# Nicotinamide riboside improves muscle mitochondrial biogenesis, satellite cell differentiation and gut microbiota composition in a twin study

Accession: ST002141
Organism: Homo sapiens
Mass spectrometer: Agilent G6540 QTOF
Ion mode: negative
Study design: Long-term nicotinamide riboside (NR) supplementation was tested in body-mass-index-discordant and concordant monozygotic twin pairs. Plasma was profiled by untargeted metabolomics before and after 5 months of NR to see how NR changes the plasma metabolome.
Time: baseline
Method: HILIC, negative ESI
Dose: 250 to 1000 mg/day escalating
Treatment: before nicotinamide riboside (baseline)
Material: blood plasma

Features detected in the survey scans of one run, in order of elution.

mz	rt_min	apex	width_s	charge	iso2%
280.987	6.83	1.1e3	10	-	-
320.995	6.83	1.1e3	17	-	-
424.971	6.83	1.1e3	6	-	-
262.993	6.83	1.0e3	10	-	-
353.005	6.84	1.5e3	4	-	-
356.993	6.84	1.5e3	17	-	-
230.988	6.84	1.0e3	24	-	-
284.998	6.84	1.0e3	6	-	-
550.996	6.86	1.0e3	9	-	-
508.997	6.86	1.0e3	19	-	-
504.998	6.87	1.3e3	59	-	-
352.997	6.87	1.2e3	8	-	-
517.001	6.87	1.1e3	13	-	-
496.996	6.87	1.1e3	23	-	-
587.000	6.87	1.1e3	39	-	-
332.997	6.87	1.0e3	17	-	-
714.995	6.87	9.8e2	12	-	-
478.992	6.87	9.7e2	17	-	-
554.995	6.87	9.6e2	7	-	-
450.991	6.88	1.1e3	7	-	-
424.985	6.88	1.1e3	6	-	-
373.000	6.88	1.1e3	5	-	-
246.988	6.89	1.4e3	6	-	-
616.997	6.89	1.2e3	24	-	-
426.981	6.89	1.1e3	7	-	-
520.998	6.89	1.1e3	9	-	-
450.997	6.89	1.0e3	10	-	-
314.991	6.90	1.3e3	32	-	-
354.997	6.90	1.2e3	10	-	-
400.996	6.90	1.1e3	9	-	-
324.992	6.91	1.3e3	49	-	-
306.996	6.91	1.1e3	10	-	-
472.997	6.91	1.1e3	15	-	-
380.996	6.91	1.1e3	52	-	-
492.991	6.91	9.8e2	8	-	-
258.997	6.92	1.1e3	10	-	-
555.000	6.92	1.1e3	13	-	-
278.989	6.92	9.6e2	12	-	-
474.998	6.93	1.3e3	20	-	-
290.990	6.93	1.2e3	5	-	-
